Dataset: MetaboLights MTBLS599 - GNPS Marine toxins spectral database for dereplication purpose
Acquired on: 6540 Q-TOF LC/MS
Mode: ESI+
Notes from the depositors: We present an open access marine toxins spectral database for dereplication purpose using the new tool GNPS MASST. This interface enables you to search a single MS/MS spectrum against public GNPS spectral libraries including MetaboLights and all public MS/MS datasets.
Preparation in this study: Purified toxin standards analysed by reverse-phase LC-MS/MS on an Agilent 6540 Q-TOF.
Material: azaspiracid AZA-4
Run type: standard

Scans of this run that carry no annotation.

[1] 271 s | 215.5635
89.051=100 | 62.922=56 | 77.031=48 | 67.047=48 | 87.035=38 | 81.061=36 | 95.076=33 | 79.046=32 | 91.045=30 | 133.071=27 | 69.062=27 | 73.021=24 | 64.921=22 | 70.058=22 | 93.060=19 | 71.078=19 | 80.046=18 | 98.974=17

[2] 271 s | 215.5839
89.059=100 | 62.929=59 | 67.054=49 | 77.038=42 | 91.054=41 | 79.054=38 | 81.069=37 | 73.028=35 | 87.044=35 | 70.065=32 | 69.070=31 | 95.085=28 | 133.086=28 | 93.069=23 | 80.054=23 | 71.085=23 | 71.048=23 | 64.927=21

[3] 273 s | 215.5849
89.060=100 | 62.929=46 | 67.053=41 | 77.038=38 | 81.069=36 | 87.044=36 | 79.054=29 | 91.054=29 | 70.065=28 | 73.028=27 | 69.070=26 | 133.086=23 | 64.927=22 | 95.085=22 | 71.085=20 | 98.983=18 | 93.068=17 | 107.085=16

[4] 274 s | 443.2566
89.059=100 | 67.054=54 | 62.929=52 | 77.038=43 | 79.054=37 | 87.043=36 | 70.065=35 | 91.054=33 | 69.069=29 | 81.070=27 | 133.085=26 | 64.927=25 | 73.028=24 | 95.085=23 | 93.069=23 | 71.049=18 | 71.085=17 | 88.075=16

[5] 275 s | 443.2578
89.059=100 | 62.929=61 | 67.054=43 | 77.038=40 | 69.070=40 | 79.054=40 | 70.065=39 | 87.044=38 | 81.069=34 | 91.054=31 | 133.086=30 | 73.028=29 | 80.054=24 | 71.085=22 | 64.927=21 | 93.070=21 | 95.085=20 | 105.069=19

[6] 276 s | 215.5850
89.060=100 | 62.929=50 | 67.054=44 | 77.039=41 | 70.065=36 | 133.085=35 | 87.044=34 | 81.070=31 | 79.054=29 | 95.085=28 | 69.069=26 | 73.028=24 | 91.054=24 | 64.926=22 | 93.069=19 | 98.984=19 | 71.085=19 | 107.084=17

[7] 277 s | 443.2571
89.060=100 | 62.929=67 | 67.054=61 | 70.065=52 | 81.070=50 | 77.038=44 | 69.070=43 | 87.044=40 | 73.028=38 | 79.054=38 | 91.054=36 | 95.085=35 | 133.085=34 | 93.069=29 | 64.927=28 | 98.984=26 | 88.075=25 | 80.053=21

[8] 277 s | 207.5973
89.059=100 | 62.928=57 | 91.054=47 | 70.065=46 | 67.054=43 | 87.044=43 | 77.038=39 | 81.070=39 | 79.054=34 | 73.028=32 | 95.085=28 | 69.070=27 | 64.927=25 | 93.069=24 | 71.085=24 | 88.075=23 | 133.087=20 | 107.085=17

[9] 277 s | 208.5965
89.059=100 | 62.929=46 | 67.054=40 | 81.069=40 | 77.038=35 | 70.065=35 | 87.044=29 | 73.027=29 | 79.054=28 | 133.085=27 | 91.054=27 | 93.069=27 | 95.085=24 | 71.085=24 | 69.069=22 | 64.927=17 | 88.075=17 | 73.065=15

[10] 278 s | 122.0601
89.060=100 | 62.929=57 | 70.065=51 | 67.054=48 | 77.038=37 | 81.069=34 | 87.044=33 | 69.070=32 | 79.054=29 | 91.054=28 | 73.028=27 | 93.069=25 | 71.085=22 | 64.927=21 | 95.085=21 | 83.085=18 | 105.069=16 | 109.101=16

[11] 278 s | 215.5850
89.059=100 | 62.929=51 | 67.053=49 | 70.065=46 | 81.069=41 | 87.044=39 | 69.069=36 | 77.038=36 | 79.054=32 | 64.926=28 | 73.028=26 | 91.054=25 | 93.069=24 | 133.085=23 | 98.983=22 | 95.085=21 | 88.075=20 | 71.085=19

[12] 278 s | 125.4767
89.059=100 | 62.929=50 | 67.054=46 | 70.065=37 | 77.038=34 | 95.085=34 | 81.070=34 | 91.054=33 | 87.044=32 | 73.028=31 | 79.054=30 | 69.070=30 | 64.927=27 | 83.084=26 | 71.085=25 | 93.069=23 | 80.054=19 | 71.049=18

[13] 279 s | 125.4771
89.059=100 | 62.929=52 | 67.054=49 | 70.065=45 | 69.070=40 | 91.054=38 | 79.054=34 | 77.038=33 | 87.043=30 | 81.069=28 | 64.927=26 | 73.028=24 | 71.085=23 | 98.983=21 | 95.085=20 | 93.069=19 | 105.069=18 | 65.038=18

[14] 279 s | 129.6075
89.059=100 | 62.929=53 | 77.038=42 | 67.054=39 | 70.064=37 | 69.070=32 | 91.054=32 | 87.044=31 | 81.069=28 | 73.028=28 | 95.085=25 | 79.054=23 | 71.085=22 | 93.069=20 | 80.054=20 | 98.984=19 | 64.927=18 | 107.085=16

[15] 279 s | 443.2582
89.059=100 | 62.929=65 | 67.054=49 | 70.065=47 | 77.038=38 | 69.070=38 | 79.054=38 | 81.069=37 | 87.044=36 | 91.054=36 | 133.087=35 | 64.927=30 | 95.085=29 | 73.028=26 | 93.069=24 | 71.085=21 | 71.048=21 | 105.069=19

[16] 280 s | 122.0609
89.059=100 | 62.929=66 | 77.038=48 | 70.065=46 | 67.054=46 | 69.070=45 | 81.070=41 | 91.054=39 | 79.054=38 | 87.044=33 | 64.927=33 | 71.085=27 | 95.085=26 | 80.973=24 | 73.028=22 | 93.069=21 | 80.054=19 | 88.075=17

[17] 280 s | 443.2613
89.059=100 | 62.929=52 | 67.054=42 | 77.038=41 | 70.065=38 | 91.054=36 | 81.069=35 | 69.069=34 | 87.044=32 | 133.085=30 | 73.028=29 | 79.054=27 | 95.085=27 | 93.069=26 | 64.926=22 | 105.069=21 | 83.085=20 | 98.983=20

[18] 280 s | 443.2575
89.059=100 | 62.929=55 | 67.054=47 | 77.038=44 | 70.065=39 | 79.054=35 | 81.069=34 | 69.070=32 | 87.044=31 | 64.927=27 | 133.086=27 | 91.054=24 | 93.069=24 | 95.085=23 | 71.085=22 | 73.028=22 | 105.070=17 | 80.053=17

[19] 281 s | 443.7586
89.059=100 | 62.929=63 | 67.054=49 | 77.038=44 | 70.065=43 | 81.070=40 | 79.053=40 | 91.054=37 | 69.069=35 | 133.086=32 | 73.028=32 | 87.044=31 | 93.069=30 | 71.085=29 | 71.049=25 | 95.085=25 | 64.927=24 | 98.983=23

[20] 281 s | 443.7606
89.059=100 | 62.929=65 | 67.054=52 | 77.039=45 | 81.069=41 | 87.044=39 | 70.065=38 | 79.054=35 | 69.069=35 | 95.085=33 | 91.054=32 | 73.028=30 | 133.086=30 | 93.069=30 | 64.927=24 | 83.085=21 | 107.084=20 | 98.984=19

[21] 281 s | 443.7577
89.059=100 | 62.929=61 | 67.054=57 | 77.038=46 | 79.053=45 | 81.069=42 | 91.053=36 | 69.069=33 | 70.065=32 | 133.086=29 | 95.085=26 | 87.044=25 | 71.085=25 | 93.069=23 | 73.028=22 | 83.085=21 | 64.927=20 | 98.983=19

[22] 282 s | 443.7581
89.060=100 | 62.929=73 | 67.054=53 | 77.038=53 | 81.069=44 | 95.085=40 | 69.069=37 | 70.065=37 | 79.054=34 | 91.054=33 | 87.043=32 | 73.029=32 | 133.086=31 | 71.085=28 | 71.049=27 | 93.069=27 | 64.927=26 | 98.983=25

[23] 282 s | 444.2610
89.059=100 | 62.929=63 | 67.054=57 | 77.038=49 | 70.065=43 | 87.044=43 | 91.054=43 | 81.070=43 | 79.054=37 | 69.070=33 | 95.085=32 | 133.086=32 | 93.069=30 | 73.028=29 | 64.927=29 | 98.983=23 | 65.038=19 | 71.049=18

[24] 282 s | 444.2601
89.060=100 | 62.929=66 | 67.054=55 | 77.038=44 | 81.070=40 | 91.054=38 | 69.069=37 | 87.044=36 | 133.086=35 | 79.054=33 | 73.028=33 | 64.927=29 | 70.065=27 | 93.069=26 | 95.085=25 | 98.984=21 | 71.086=21 | 71.049=20

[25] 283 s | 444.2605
89.059=100 | 62.929=60 | 67.054=54 | 77.038=48 | 79.054=39 | 69.070=39 | 81.070=36 | 91.054=35 | 70.065=30 | 73.028=30 | 95.085=30 | 87.044=27 | 93.070=26 | 64.927=24 | 98.983=20 | 105.069=19 | 121.100=19 | 133.085=19

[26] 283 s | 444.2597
89.060=100 | 62.929=67 | 67.054=61 | 77.038=50 | 91.054=40 | 70.065=37 | 81.070=37 | 73.028=36 | 87.044=34 | 69.069=34 | 79.054=34 | 64.926=34 | 133.085=32 | 95.085=30 | 93.069=29 | 71.049=25 | 98.983=25 | 71.085=23

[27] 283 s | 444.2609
89.059=100 | 62.929=72 | 67.054=57 | 81.069=56 | 70.065=46 | 77.038=43 | 73.028=42 | 69.070=39 | 87.044=37 | 91.054=37 | 79.054=33 | 64.927=33 | 71.085=30 | 93.069=28 | 98.984=28 | 133.086=27 | 88.076=25 | 80.053=25

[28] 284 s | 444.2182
89.050=100 | 62.922=61 | 67.047=58 | 70.058=53 | 69.063=42 | 87.035=41 | 77.031=40 | 81.061=35 | 91.045=34 | 64.920=33 | 79.046=32 | 95.076=32 | 93.060=26 | 133.073=26 | 80.046=21 | 98.974=21 | 65.032=20 | 71.078=19

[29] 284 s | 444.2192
89.051=100 | 62.923=57 | 67.048=51 | 70.058=48 | 77.031=42 | 91.045=37 | 87.035=34 | 81.061=33 | 79.046=31 | 69.063=30 | 93.060=28 | 73.021=28 | 88.067=27 | 95.076=26 | 64.920=25 | 98.974=23 | 133.073=22 | 71.078=21

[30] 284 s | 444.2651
89.059=100 | 70.065=69 | 67.054=67 | 62.929=63 | 81.069=52 | 77.038=50 | 69.069=38 | 79.054=38 | 91.054=36 | 64.927=33 | 73.028=33 | 88.074=31 | 133.086=31 | 95.085=31 | 87.044=31 | 71.085=29 | 93.070=26 | 98.984=26

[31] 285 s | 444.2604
89.059=100 | 70.065=79 | 77.038=53 | 62.928=53 | 67.054=51 | 81.069=39 | 88.075=38 | 91.054=37 | 79.054=31 | 87.043=31 | 69.069=30 | 71.085=29 | 64.926=27 | 93.070=27 | 95.085=26 | 73.028=23 | 83.085=21 | 133.086=20

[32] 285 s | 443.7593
70.065=100 | 89.059=98 | 62.929=63 | 67.054=54 | 88.075=48 | 77.038=46 | 91.054=44 | 81.070=43 | 87.044=34 | 69.070=33 | 79.054=32 | 133.085=30 | 95.085=27 | 93.070=26 | 64.927=25 | 73.028=24 | 98.984=22 | 71.085=21

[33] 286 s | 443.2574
70.065=100 | 89.059=65 | 62.929=42 | 88.075=39 | 67.053=36 | 77.038=32 | 81.069=30 | 69.069=28 | 91.054=28 | 71.085=27 | 79.054=27 | 87.043=23 | 95.085=23 | 64.927=22 | 73.028=19 | 93.069=18 | 133.087=16 | 80.053=15

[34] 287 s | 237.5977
70.065=100 | 89.059=61 | 88.075=48 | 77.038=35 | 62.929=30 | 67.054=27 | 71.085=24 | 91.054=23 | 87.044=23 | 81.070=23 | 69.070=22 | 79.054=18 | 73.028=18 | 133.085=17 | 95.085=17 | 98.984=15 | 93.070=15 | 64.926=14

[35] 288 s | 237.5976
70.065=100 | 89.059=59 | 88.075=47 | 77.038=37 | 62.929=33 | 67.054=24 | 91.054=23 | 69.069=23 | 81.069=22 | 87.043=21 | 95.085=21 | 71.085=21 | 93.069=19 | 133.087=18 | 64.927=17 | 79.054=17 | 106.086=15 | 73.028=14

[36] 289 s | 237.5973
70.065=100 | 89.059=49 | 88.075=48 | 77.038=41 | 62.929=36 | 67.054=34 | 81.070=25 | 69.070=25 | 87.043=25 | 91.054=25 | 79.054=24 | 95.084=24 | 71.085=23 | 93.069=19 | 73.029=18 | 133.087=17 | 64.927=17 | 109.101=16

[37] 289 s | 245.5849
70.065=100 | 89.060=66 | 88.075=45 | 77.038=38 | 62.929=38 | 67.054=37 | 91.054=31 | 81.070=29 | 79.054=27 | 87.044=26 | 71.085=24 | 133.086=21 | 69.069=19 | 93.069=19 | 73.028=18 | 64.927=17 | 95.085=15 | 71.049=13

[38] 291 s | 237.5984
70.065=100 | 89.059=78 | 62.929=53 | 77.038=51 | 88.075=47 | 67.054=42 | 81.069=35 | 91.054=35 | 69.070=31 | 79.054=30 | 93.069=25 | 95.085=24 | 87.043=24 | 73.028=24 | 133.086=22 | 71.085=21 | 64.927=18 | 71.048=17

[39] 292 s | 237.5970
70.065=100 | 89.060=96 | 91.054=69 | 67.054=61 | 62.929=60 | 77.038=60 | 88.075=44 | 69.069=35 | 87.044=34 | 81.069=34 | 79.054=33 | 95.085=28 | 71.085=28 | 93.069=28 | 73.028=26 | 64.927=24 | 133.086=23 | 65.038=22

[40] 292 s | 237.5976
70.065=100 | 89.060=94 | 91.054=89 | 77.038=73 | 62.929=70 | 67.054=55 | 87.044=47 | 81.069=46 | 79.054=44 | 69.070=43 | 88.075=41 | 93.070=40 | 95.085=37 | 64.927=35 | 65.039=33 | 135.043=30 | 71.085=30 | 73.028=29

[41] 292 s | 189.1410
91.054=100 | 89.059=79 | 70.065=69 | 77.038=67 | 62.929=49 | 67.054=43 | 69.069=40 | 88.075=36 | 81.070=30 | 73.028=28 | 79.054=28 | 87.044=27 | 95.085=27 | 71.085=26 | 64.927=23 | 135.044=20 | 105.070=20 | 60.081=19

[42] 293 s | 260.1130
91.054=100 | 77.038=58 | 89.059=51 | 70.065=40 | 62.929=39 | 87.044=29 | 67.054=28 | 79.054=27 | 69.069=25 | 95.085=24 | 81.069=23 | 73.028=22 | 135.044=19 | 64.927=19 | 71.085=18 | 105.070=18 | 88.076=17 | 93.069=17

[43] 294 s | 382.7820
91.054=100 | 89.059=61 | 77.038=58 | 70.065=36 | 67.054=35 | 62.929=35 | 135.044=27 | 69.069=27 | 79.054=24 | 73.028=24 | 81.070=24 | 87.043=22 | 95.085=21 | 65.038=19 | 107.049=18 | 133.086=16 | 71.085=16 | 105.069=15

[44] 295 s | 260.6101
91.054=100 | 77.038=69 | 70.065=68 | 89.059=57 | 62.929=37 | 67.053=28 | 79.054=28 | 69.069=23 | 81.069=23 | 135.043=22 | 73.028=20 | 71.085=20 | 88.075=20 | 87.044=20 | 95.085=18 | 105.069=18 | 65.038=17 | 63.022=17

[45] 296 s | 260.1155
70.065=100 | 91.054=79 | 89.060=48 | 77.038=40 | 88.075=33 | 62.929=27 | 67.054=26 | 69.070=24 | 71.085=21 | 81.069=19 | 87.043=18 | 79.053=18 | 73.029=17 | 95.085=17 | 135.043=15 | 64.927=14 | 93.069=13 | 65.038=13

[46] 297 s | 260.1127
70.065=100 | 91.054=58 | 89.059=48 | 77.038=40 | 88.075=34 | 62.929=24 | 81.069=20 | 67.054=20 | 79.054=19 | 69.069=19 | 71.085=18 | 73.028=16 | 95.085=16 | 87.044=15 | 64.927=13 | 135.043=13 | 93.069=12 | 133.086=11

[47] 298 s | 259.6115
70.065=100 | 91.054=44 | 88.075=38 | 77.038=34 | 89.059=31 | 62.929=22 | 71.085=16 | 69.070=15 | 67.054=15 | 81.070=14 | 87.044=13 | 73.028=13 | 79.054=13 | 95.084=11 | 93.069=11 | 135.044=9 | 133.087=8 | 64.927=8

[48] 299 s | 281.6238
70.065=100 | 88.075=39 | 91.054=36 | 77.038=35 | 89.059=32 | 62.928=22 | 71.085=17 | 69.070=14 | 67.054=14 | 81.069=13 | 73.028=13 | 135.043=12 | 87.044=11 | 79.054=11 | 95.084=11 | 133.087=11 | 93.069=10 | 64.927=9

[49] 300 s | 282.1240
70.065=100 | 77.038=39 | 91.054=38 | 89.059=36 | 88.075=33 | 62.928=23 | 71.085=20 | 67.054=19 | 69.070=17 | 81.070=17 | 79.054=16 | 73.028=16 | 87.044=13 | 133.086=11 | 95.085=11 | 105.070=10 | 65.038=10 | 93.069=10

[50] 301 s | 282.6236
70.065=100 | 89.059=61 | 91.054=45 | 77.038=43 | 62.929=38 | 67.054=35 | 88.075=35 | 69.070=30 | 71.085=28 | 73.028=25 | 79.054=23 | 81.070=21 | 95.085=20 | 87.044=20 | 93.069=18 | 64.927=15 | 133.087=15 | 60.081=15

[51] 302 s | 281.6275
89.059=100 | 70.065=93 | 77.038=72 | 62.929=65 | 91.054=58 | 67.054=54 | 81.070=54 | 69.069=48 | 71.085=45 | 73.028=43 | 88.075=38 | 79.054=36 | 95.085=35 | 87.044=34 | 64.927=32 | 133.086=26 | 83.085=26 | 93.069=26

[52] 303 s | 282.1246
89.059=100 | 70.065=82 | 77.038=64 | 62.928=62 | 67.054=58 | 91.054=56 | 69.069=49 | 81.069=48 | 71.085=46 | 73.028=44 | 95.085=41 | 79.053=35 | 88.075=35 | 87.043=32 | 93.069=27 | 133.086=26 | 83.085=24 | 64.927=24

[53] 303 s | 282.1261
89.059=100 | 70.065=61 | 77.038=56 | 67.054=55 | 91.054=55 | 69.069=45 | 62.929=45 | 81.070=44 | 73.028=43 | 71.085=40 | 79.054=36 | 93.069=27 | 95.085=26 | 87.044=24 | 64.927=24 | 88.075=23 | 109.101=18 | 72.080=17

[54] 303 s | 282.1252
89.059=100 | 77.038=66 | 67.054=64 | 70.065=64 | 62.929=59 | 69.070=55 | 81.069=55 | 91.054=50 | 71.085=43 | 73.028=40 | 88.075=39 | 79.054=33 | 87.044=29 | 133.086=28 | 95.085=27 | 64.927=24 | 93.068=23 | 72.081=21

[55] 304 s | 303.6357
89.060=100 | 70.065=62 | 62.929=58 | 67.054=56 | 77.038=56 | 91.054=54 | 81.069=48 | 71.085=41 | 69.069=40 | 73.028=37 | 95.085=36 | 79.054=31 | 87.044=30 | 93.069=29 | 88.075=24 | 133.087=24 | 83.084=24 | 64.927=24

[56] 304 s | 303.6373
89.059=100 | 77.038=64 | 62.929=53 | 91.054=53 | 70.065=52 | 67.054=49 | 81.069=44 | 71.085=38 | 69.070=38 | 87.044=33 | 95.085=31 | 79.053=29 | 73.028=29 | 60.045=28 | 64.927=25 | 83.085=25 | 93.070=23 | 105.070=21

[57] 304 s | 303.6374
89.059=100 | 67.054=71 | 77.038=63 | 69.070=55 | 70.065=54 | 81.070=52 | 62.929=52 | 91.054=45 | 79.054=40 | 71.085=38 | 95.086=33 | 133.087=32 | 87.044=27 | 73.028=26 | 88.075=24 | 93.070=23 | 105.070=23 | 64.927=22

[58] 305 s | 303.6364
89.059=100 | 77.038=64 | 91.054=56 | 67.054=51 | 62.929=47 | 69.070=46 | 71.085=45 | 70.065=44 | 81.069=39 | 73.028=39 | 95.085=38 | 79.054=38 | 60.045=30 | 87.044=27 | 64.927=25 | 133.085=23 | 65.038=23 | 109.101=22

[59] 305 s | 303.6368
89.059=100 | 77.038=66 | 67.054=58 | 62.929=54 | 91.054=47 | 70.065=46 | 71.085=45 | 69.070=41 | 79.054=40 | 81.069=37 | 95.085=32 | 73.028=32 | 60.044=28 | 93.069=27 | 60.080=25 | 83.085=24 | 133.087=23 | 64.927=22

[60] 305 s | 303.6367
89.059=100 | 77.038=54 | 62.929=50 | 71.085=47 | 69.070=46 | 70.065=45 | 91.054=40 | 67.054=39 | 95.085=35 | 79.054=35 | 73.028=33 | 60.044=32 | 81.069=32 | 133.086=28 | 87.043=27 | 64.927=25 | 65.038=21 | 88.076=19
